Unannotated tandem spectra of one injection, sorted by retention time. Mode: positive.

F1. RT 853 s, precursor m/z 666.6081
        mass            I
    369.3512          999
    666.6146          330

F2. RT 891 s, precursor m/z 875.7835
        mass            I
     59.0634            5
    575.5013           63
    576.5032          150
    577.5142           65
    578.5178           95
    601.5148           64
    602.5220          140
    603.5195            9
    604.5406           24
    681.5634            8
    858.7114            6
    858.7418           13
    858.7686           12
    875.7819          999

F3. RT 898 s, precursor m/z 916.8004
        mass            I
     59.0636           44
    617.5135           17
    722.4933          100
    796.8785           13
    821.4371           10
    821.4741           49
    834.5765           13
    839.4781           29
    856.9388           36
    863.5576           10
    881.5650           13
    899.5486           13
    899.7687           13
    916.8063          999

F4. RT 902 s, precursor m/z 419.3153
        mass            I
     71.0876           98
     85.1029           66
    127.1494          100
    149.0237          569
    195.0358          198
    232.9745           89
    257.0024           68
    275.1624           98
    298.9532           78
    299.0142           89
    314.9849          740
    358.9552          120
    402.3423           76
    419.3095          999

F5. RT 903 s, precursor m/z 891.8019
        mass            I
     59.0637           54
    578.5159           16
    592.5187           13
    592.5544           10
    604.5322           33
    624.7499           12
    727.7943           12
    806.5530           21
    809.6249           18
    831.5168           12
    831.8325           12
    847.6348           12
    874.7890           18
    891.7997          999

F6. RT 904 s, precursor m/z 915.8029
        mass            I
     59.0639           66
    253.0853           23
    679.4534           14
    721.4911          119
    768.0287           29
    795.8464           15
    830.5675           33
    830.7112           14
    855.5374           14
    855.7110           14
    855.8317           22
    857.4938           35
    857.5662           12
    915.8046          999

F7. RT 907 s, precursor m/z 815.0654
        mass            I
    184.0729           50
    232.9894           64
    324.9055           42
    427.0090          615
    445.0161           57
    603.0256          999
    621.0345          892
    797.0526          638
    815.0631          499

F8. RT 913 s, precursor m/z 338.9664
        mass            I
     98.9759          324
    158.9971          521
    159.0340           80
    180.9823          111
    195.0372          122
    219.0199          221
    219.0548          236
    256.9635          703
    274.9786          106
    278.9000          121
    278.9643          101
    279.0385          230
    281.0924          135
    338.9666          999

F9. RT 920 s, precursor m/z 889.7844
        mass            I
     59.0635           60
    217.0204            9
    589.5321            8
    590.5161           18
    695.5623           14
    695.5894           13
    804.5231           12
    804.5491           24
    829.8845            9
    889.7902          999

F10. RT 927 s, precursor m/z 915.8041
        mass            I
     59.0630           48
    195.0399           15
    217.0221           10
    253.0926           17
    411.0487            9
    721.4819          116
    721.5285           15
    721.5762           31
    808.6052           10
    811.9967           28
    812.0623           18
    830.5641           18
    855.8704           17
    915.8012          999

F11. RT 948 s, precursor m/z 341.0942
        mass            I
     59.0628           43
    152.0630           46
    160.9907           45
    165.0694           38
    171.0567          107
    217.0195           91
    221.0108           33
    229.0379           54
    259.0652          999
    280.9345           47
    281.0458           32

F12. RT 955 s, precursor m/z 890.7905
        mass            I
     59.0633           40
    195.0343           17
    591.4861           17
    591.5300           89
    603.5313           25
    605.5371           33
    617.5933           21
    696.5844           18
    805.5309           35
    808.5847           54
    830.9979           33
    880.7850           23
    887.9622           17
    890.7947          999

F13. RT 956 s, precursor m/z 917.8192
        mass            I
     59.0629           69
    613.9046           14
    681.5350           16
    722.4943           15
    723.6230           15
    750.4650           12
    773.5285           18
    822.4744           15
    835.6532           16
    852.5185           18
    857.4359           15
    882.5775           15
    899.7119           11
    917.8197          999

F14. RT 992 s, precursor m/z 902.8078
        mass            I
    601.5231           29
    603.5313          792
    605.5471           32
    902.8098          999

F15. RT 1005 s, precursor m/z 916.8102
        mass            I
     59.0636           45
    309.2833           13
    612.8729           10
    617.5383            8
    722.4542           13
    722.4954           31
    821.4594           47
    821.4872           11
    851.5047            6
    856.4938            6
    856.5072           26
    881.5673            9
    899.5364            6
    916.8063          999

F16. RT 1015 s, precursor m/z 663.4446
        mass            I
    217.0167           15
    369.3492           20
    383.1344           20
    411.0397           17
    427.0073           21
    439.1985           95
    455.0135           34
    469.3264           44
    495.2625          269
    551.3244          237
    603.1200           39
    603.2631           15
    607.3851          259
    663.4495          999

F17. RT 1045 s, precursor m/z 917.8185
        mass            I
     59.0634           53
    832.5708           13
    858.0002           11
    917.8195          999

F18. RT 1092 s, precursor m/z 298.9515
        mass            I
     59.0629          190
     96.9518          151
     98.9763          263
    130.9391          731
    158.9976          252
    180.9784          210
    187.0013          999
    216.9497          418
    217.0193          288
    219.0547          141
    239.0002          491
    243.0632          402
    257.9662          207
    298.9517          650

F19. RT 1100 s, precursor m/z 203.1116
        mass            I
     82.9996          999
    101.0094          937
    101.9731           42
    111.0045          107
    119.0191           82
    125.0256           42
    125.0711           51
    143.0192          322
    143.0558          775
    155.0809           53
    161.0660          130
    167.0799           44
    185.0895           66
    203.1108          213

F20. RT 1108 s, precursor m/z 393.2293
        mass            I
    149.0231          999
    216.9489          614
    232.9776          396
    234.8928          210
    256.9652          463
    270.9813          274
    272.9080          275
    272.9566          453
    293.0066          201
    333.1707          215
    352.0368          221
    374.9413          844
    374.9770          247
    376.2572          551

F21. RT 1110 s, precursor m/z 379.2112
        mass            I
     98.9768           30
    154.9328          112
    172.9429           63
    196.9433          125
    198.9598           31
    214.9539          999
    232.9639           83
    256.9642          238
    257.0001          105
    257.9654           49
    258.9612          319
    275.0084           69
    276.9687           37
    318.9998           84

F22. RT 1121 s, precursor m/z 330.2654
        mass            I
     91.0558          756
    121.1010           34
    149.0240          999
    205.0862          341
    239.0731           54
    277.2171          125
    295.2296          167
    313.1420          655
    313.2325           32
    330.2644          136

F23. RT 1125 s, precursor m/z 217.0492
        mass            I
     54.9884           47
     56.9670           36
     71.9551           55
     83.0516           31
     97.9935           43
     98.9763          999
    114.9191           41
    130.9146           31
    157.0178          307
    158.0131          552
    173.0833           41
    175.0280           77
    175.0452           31

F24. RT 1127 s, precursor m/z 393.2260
        mass            I
    149.0234          999
    212.9384          258
    216.9474          648
    230.8888          334
    232.9822          354
    271.9376          252
    272.9425          918
    290.9664          333
    293.0102          366
    332.9319          312
    333.1339          468
    374.9352          804
    374.9742          284
    376.2522          782

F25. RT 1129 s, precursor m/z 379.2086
        mass            I
    149.0242           39
    154.9344          111
    172.9439           74
    196.9433          120
    214.9540          999
    232.9654           70
    256.9651          242
    256.9994          123
    257.9658           48
    258.9634          338
    275.0125           65
    276.9648           40
    319.0018           95

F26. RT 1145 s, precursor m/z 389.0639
        mass            I
    116.9687          300
    134.9792           42
    195.0366          999
    371.0557          235
    389.0641           70

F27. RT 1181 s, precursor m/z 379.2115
        mass            I
    149.0229           70
    154.9322           98
    172.9425           88
    196.9427          117
    214.9537          999
    232.9648           75
    256.9647          224
    256.9995          127
    257.9713           36
    258.9594          299
    275.0110           79
    276.9662           38
    280.0969           43
    318.9972           97

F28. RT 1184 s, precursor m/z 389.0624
        mass            I
    116.9687          268
    134.9793           35
    195.0356          999
    371.0540          180
    389.0640           64

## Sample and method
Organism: Homo sapiens
This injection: treatment: electroconvulsive therapy; clinical group: treatment-resistant depression; time: baseline before first ECT; method: QTOF positive mode; material: blood plasma
Project: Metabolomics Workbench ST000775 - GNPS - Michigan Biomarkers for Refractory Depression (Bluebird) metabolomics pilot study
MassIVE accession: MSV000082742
